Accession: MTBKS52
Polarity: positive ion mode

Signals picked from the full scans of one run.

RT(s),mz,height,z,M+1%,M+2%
1059,629.550,5.9e1,-,-,-
1059,741.859,5.6e1,-,-,-
1059,720.723,5.2e1,-,-,-
1059,569.566,4.7e1,-,-,-
1059,498.494,4.6e1,-,-,-
1059,518.453,4.2e1,-,-,-
1059,1149.773,3.4e1,-,-,-
1059,672.835,2.0e1,-,-,-
1059,357.251,1.6e1,-,-,-
1059,1246.753,5.2e1,-,-,-
1059,870.769,4.8e1,-,-,-
1059,482.459,3.6e1,-,-,-
1059,1210.701,3.2e1,-,-,-
1059,990.764,1.9e1,-,-,-
1060,1178.754,7.1e1,-,-,-
1060,671.611,6.7e1,-,-,-
1060,1246.735,5.3e1,-,-,-
1060,1314.726,5.1e1,-,-,-
1060,587.525,5.1e1,-,-,-
1060,421.325,3.8e1,-,-,-
1060,544.473,3.3e1,-,-,-
1060,940.793,3.2e1,-,-,-
1060,635.860,2.4e1,-,-,-
1060,1518.687,2.3e1,-,-,-
1060,605.884,4.7e1,-,-,-
1060,1382.719,3.7e1,-,-,-
1060,907.797,3.2e1,-,-,-
1060,840.800,2.5e1,-,-,-
1060,854.805,2.5e1,-,-,-
1061,600.540,7.3e1,-,-,-
1061,571.476,4.2e1,-,-,-
1061,541.544,4.1e1,-,-,-
1061,548.511,7.2e1,-,-,-
1061,802.778,5.9e1,-,-,-
1061,533.474,4.6e1,-,-,-
1061,584.586,4.4e1,-,-,-
1061,701.656,4.1e1,-,-,-
1061,242.922,3.9e1,-,-,-
1062,546.494,5.3e1,-,-,-
1062,732.705,4.9e1,-,-,-
1062,518.466,4.3e1,-,-,-
1062,694.479,4.1e1,-,-,-
1062,945.809,3.8e1,-,-,-
1062,570.468,2.4e1,-,-,-
1062,522.489,7.1e1,-,-,-
1062,718.702,6.6e1,1,59,-
1062,665.658,6.3e1,-,-,-
1062,601.531,6.2e1,-,-,-
1062,614.556,5.9e1,-,-,-
1062,730.699,5.7e1,-,-,-
1062,685.618,5.3e1,-,-,-
1062,613.539,5.3e1,-,-,-
1062,496.476,5.0e1,-,-,-
1062,539.522,4.9e1,-,-,-
1062,559.481,4.8e1,-,-,-
1062,713.640,3.7e1,-,-,-
1062,695.512,3.0e1,-,-,-
1062,519.463,3.0e1,-,-,-
1062,735.778,2.7e1,-,-,-
1063,734.755,7.2e1,-,-,-
1063,586.526,6.1e1,-,-,-
1063,469.921,5.9e1,-,-,-
1063,547.488,4.9e1,-,-,-
1063,102.087,1.7e1,-,-,-
1063,643.583,7.2e1,-,-,-
1063,629.562,6.2e1,-,-,-
1063,689.638,5.7e1,-,-,-
1063,710.664,5.5e1,-,-,-
1063,495.460,2.8e1,-,-,-
1063,493.440,2.6e1,-,-,-
1063,719.846,2.6e1,-,-,-
1063,1482.670,1.5e1,-,-,-
1064,546.487,6.6e1,-,-,-
1064,537.508,6.0e1,-,-,-
1064,525.509,5.3e1,-,-,-
1064,1110.778,5.1e1,-,-,-
1064,720.712,4.9e1,-,-,-
1064,129.986,4.3e1,-,-,-
1064,598.512,4.1e1,-,-,-
1064,537.902,4.1e1,-,-,-
1064,708.487,2.1e1,-,-,-
1064,491.421,1.9e1,-,-,-
1064,641.573,6.3e1,-,-,-
1064,728.681,5.1e1,-,-,-
1064,682.605,5.0e1,-,-,-
1064,556.571,4.7e1,-,-,-
1064,573.500,4.5e1,-,-,-
1064,772.740,3.8e1,-,-,-
1064,486.491,3.2e1,-,-,-
1064,774.791,2.7e1,-,-,-
1064,841.787,2.4e1,-,-,-
1065,673.618,7.3e1,-,-,-
1065,589.523,6.9e1,-,-,-
1065,605.890,4.4e1,-,-,-
1065,545.465,3.9e1,-,-,-
1065,731.692,3.8e1,-,-,-
1065,492.437,3.0e1,-,-,-
1065,478.426,2.9e1,-,-,-
1065,757.694,2.8e1,-,-,-
1065,489.398,2.4e1,-,-,-
1065,527.420,2.3e1,-,-,-
1065,643.570,6.4e1,-,-,-
1065,549.501,6.3e1,-,-,-
1065,587.509,6.1e1,-,-,-
1065,569.576,4.3e1,-,-,-
1065,544.476,3.7e1,-,-,-
1065,612.636,3.4e1,-,-,-
1065,543.452,2.9e1,-,-,-
1065,462.853,2.4e1,-,-,-
1066,716.690,6.7e1,-,-,-
1066,698.641,6.6e1,-,-,-
1066,575.520,6.5e1,-,-,-
1066,532.472,6.2e1,-,-,-
1066,699.635,5.7e1,-,-,-
1066,496.481,5.0e1,-,-,-
1066,242.919,2.3e1,-,-,-
1067,539.515,7.3e1,-,-,-
1067,534.492,7.0e1,-,-,-
1067,669.612,6.2e1,-,-,-
1067,512.504,5.9e1,-,-,-
1067,523.490,5.3e1,-,-,-
1067,599.512,5.0e1,-,-,-
1067,673.888,3.4e1,-,-,-
1067,105.954,3.3e1,-,-,-
1067,763.509,2.5e1,-,-,-
1067,450.394,2.0e1,-,-,-
1067,687.638,6.4e1,-,-,-
1067,494.462,4.5e1,-,-,-
1067,710.636,3.7e1,-,-,-
1067,529.436,2.9e1,-,-,-
1067,470.452,2.5e1,-,-,-
1067,447.895,2.1e1,-,-,-
1068,615.550,6.0e1,-,-,-
1068,561.504,5.9e1,-,-,-
1068,498.490,4.0e1,-,-,-
1069,103.505,5.9e1,-,-,-
1069,192.976,5.4e1,-,-,-
1069,313.897,5.3e1,-,-,-
1069,109.963,5.0e1,-,-,-
1069,417.803,4.3e1,-,-,-
1069,404.799,3.7e1,-,-,-
1070,375.788,6.3e1,-,-,-
1070,462.818,5.8e1,-,-,-
1070,230.880,4.4e1,-,-,-
1070,139.924,5.2e1,-,-,-
1071,358.810,6.0e1,-,-,-
1071,126.965,5.1e1,-,-,-
1071,124.957,3.6e1,-,-,-
1071,178.989,3.6e1,-,-,-
1071,163.990,3.4e1,-,-,-
1071,122.963,2.4e1,-,-,-
1072,274.856,7.2e1,-,-,-
1072,360.806,2.0e1,-,-,-
1072,391.780,3.3e1,-,-,-
1072,432.720,2.0e1,-,-,-
1073,239.887,7.2e1,-,-,-
1073,174.952,5.4e1,-,-,-
1073,253.902,4.2e1,-,-,-
1073,125.961,2.8e1,-,-,-
1073,353.840,2.5e1,-,-,-
1073,212.877,2.2e1,-,-,-
1074,294.859,5.2e1,-,-,-
1074,109.020,2.3e1,-,-,-
1074,158.002,1.6e1,-,-,-
1074,346.778,1.0e1,-,-,-
1075,201.973,4.5e1,-,-,-
1075,313.890,1.6e1,-,-,-
1075,100.010,1.0e1,-,-,-
1075,156.964,6.0e1,-,-,-
1075,287.883,5.6e1,-,-,-
1075,453.773,5.4e1,-,-,-
1075,260.874,2.9e1,-,-,-
1075,176.965,2.4e1,-,-,-
1076,408.782,6.6e1,-,-,-
1076,171.991,6.3e1,-,-,-
1076,110.518,5.3e1,-,-,-
1076,363.784,3.3e1,-,-,-
1076,137.987,2.7e1,-,-,-
1077,405.795,3.4e1,-,-,-
1077,126.959,2.4e1,-,-,-
1077,103.954,1.9e1,-,-,-
1077,332.867,1.9e1,-,-,-
1077,144.981,4.5e1,-,-,-
1077,155.986,2.5e1,-,-,-
1077,451.778,2.3e1,-,-,-
1078,112.956,6.0e1,-,-,-
1078,583.694,1.3e1,-,-,-
1078,145.983,1.3e1,-,-,-
1078,269.894,1.2e1,-,-,-
1078,223.910,3.6e1,-,-,-
1078,537.698,1.6e1,-,-,-
1078,351.864,1.5e1,-,-,-
1079,185.958,6.6e1,-,-,-
1079,386.829,5.4e1,-,-,-
1079,275.888,4.6e1,-,-,-
1079,133.969,2.6e1,-,-,-
1079,160.964,1.7e1,-,-,-
1079,346.833,1.4e1,-,-,-
1079,613.644,1.0e1,-,-,-
1080,185.909,2.1e1,-,-,-
